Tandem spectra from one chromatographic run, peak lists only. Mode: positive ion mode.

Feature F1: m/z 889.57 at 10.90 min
strong (>30%): 889.5729 829.5533 828.5500 595.2823 594.2796 593.2747 576.2698 534.2600 533.2491 474.2365 460.2207
medium (5-30%): 810.5394 610.2726 550.2530 535.2633 473.2337 461.2295 459.2178

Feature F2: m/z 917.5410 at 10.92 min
strong (>30%): 561.2139 552.2372 551.2297 535.2355 517.2243
medium (5-30%): 621.2347 593.2399 579.2237 562.2191 553.2415 524.2422 518.2277 508.2469 507.2418 491.2464 480.2133 479.2057 69.0706

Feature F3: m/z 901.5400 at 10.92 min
strong (>30%): 545.2192
medium (5-30%): 605.2394 574.2162 573.2137 563.2289 555.2034 546.2219 535.2354 530.2277 529.2245 527.2097 518.2291 517.2241 501.2354 500.2140 499.2136
weak (<5%): 823.5159 69.0706

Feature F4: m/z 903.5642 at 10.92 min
strong (>30%): 825.5322 625.2672 607.2555 575.2520 565.2448 547.2341 546.2215 545.2188 533.2584 531.2400 520.2458 519.2401 518.2285 492.2550 473.2359 460.2262 459.2183
medium (5-30%): 515.2502

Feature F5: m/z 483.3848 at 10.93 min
strong (>30%): 483.3840 217.0863
medium (5-30%): 218.0929
weak (<5%): 219.1017

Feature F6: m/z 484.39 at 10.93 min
strong (>30%): 484.3875 217.0863
medium (5-30%): 219.1018 218.0916

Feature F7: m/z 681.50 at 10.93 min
strong (>30%): 484.3875 165.0913
medium (5-30%): 510.4378 509.4333 485.3907 483.3840 429.3694 428.3656 217.1223 217.0869 205.1227 204.1130 203.1070 189.0913 177.0913 166.0946 164.0835 57.0707

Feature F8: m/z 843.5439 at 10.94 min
strong (>30%): 565.2455 503.2451
medium (5-30%): 566.2505 537.2505 522.2553 521.2555 504.2489 491.2072
weak (<5%): 493.2597 492.2163 477.2647 475.2516 167.0705 109.1017 95.0861 81.0704 69.0705

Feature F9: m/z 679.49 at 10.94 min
strong (>30%): 483.3836 165.0911
medium (5-30%): 661.4841 535.4139 509.4352 508.4283 484.3869 443.3523 243.1378 217.0861 203.1067 189.0911 177.0912 64.0054 57.0706
weak (<5%): 428.3652 217.1212 83.0858

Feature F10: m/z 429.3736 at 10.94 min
strong (>30%): 165.0911
medium (5-30%): 205.1223 191.1067 177.0910 175.1121 163.1117 149.0962 95.0859 85.1018 81.0704 71.0862 69.0705 57.0706
weak (<5%): 219.1379 201.1267 166.0949 164.0833 109.1013

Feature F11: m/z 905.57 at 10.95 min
strong (>30%): 607.2895 548.2265 547.2133 534.2581 521.2481 520.2426 519.2374 493.2568 492.2540 462.2345 461.2290 460.2235
medium (5-30%): 826.5383 649.4798 546.2176 533.2536 532.2391 531.2352

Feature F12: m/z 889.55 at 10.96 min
strong (>30%): 611.2532 593.2447 550.2543 533.2153 505.2230
medium (5-30%): 828.5485 610.2740 609.2682 594.2802 561.2133 552.2346 551.2314 549.2498 534.2519 523.2372 517.2208 487.2102 69.0705

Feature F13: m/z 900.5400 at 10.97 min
strong (>30%): 545.2200
medium (5-30%): 605.2410 573.2147 561.2143 555.2040 535.2363 529.2251 517.2252 499.2143
weak (<5%): 577.2458 563.2302 562.2200 527.2096 518.2320 516.2175 501.2362 473.1946 69.0707

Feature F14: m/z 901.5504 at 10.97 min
strong (>30%): 545.2183
medium (5-30%): 605.2387 573.2130 555.2019 546.2216 529.2236 518.2285 517.2231 499.2126
weak (<5%): 574.2170 563.2280 535.2349 530.2264 527.2075 501.2346 500.2133 473.1918 69.0704

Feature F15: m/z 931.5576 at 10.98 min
strong (>30%): 625.2654 607.2554 566.2505 565.2443 519.2410
medium (5-30%): 653.2785 608.2592 593.2524 583.2538 575.2283 547.2346 537.2534 531.2393 523.2349 520.2462 517.2270 491.2046 69.0705

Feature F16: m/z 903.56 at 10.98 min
strong (>30%): 546.2212 545.2181
medium (5-30%): 606.2376 574.2162 573.2123 556.2043 547.2207 531.2363 530.2266 529.2219 519.2355 518.2270 517.2219 501.2289 500.2172 499.2122 492.2536 460.2246

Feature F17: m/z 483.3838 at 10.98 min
strong (>30%): 483.3828 217.0857
medium (5-30%): 218.0925
weak (<5%): 219.1009

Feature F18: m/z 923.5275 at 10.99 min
strong (>30%): 551.2043
medium (5-30%): 645.2318 627.2184 601.2410 596.1958 595.1941 585.2083 569.2133 567.1977 552.2079
weak (<5%): 594.2000 586.2153 566.2050 550.2067 547.2341 539.1993 525.2246 521.1897

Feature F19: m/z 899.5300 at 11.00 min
strong (>30%): 561.2130 517.2232
medium (5-30%): 621.2337 620.2267 593.2390 563.2275 562.2184 548.2047 535.2359 533.2188 518.2261 516.2151 515.2075 505.1812 501.1890 489.1834
weak (<5%): 545.2188 534.2254

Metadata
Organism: Euphorbiaceae
Instrument: Q-Exactive Plus
Preparation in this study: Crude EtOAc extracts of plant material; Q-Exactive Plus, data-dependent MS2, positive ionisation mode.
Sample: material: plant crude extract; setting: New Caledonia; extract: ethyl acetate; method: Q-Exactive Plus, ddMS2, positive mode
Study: New Caledonian Euphorbiaceae part1
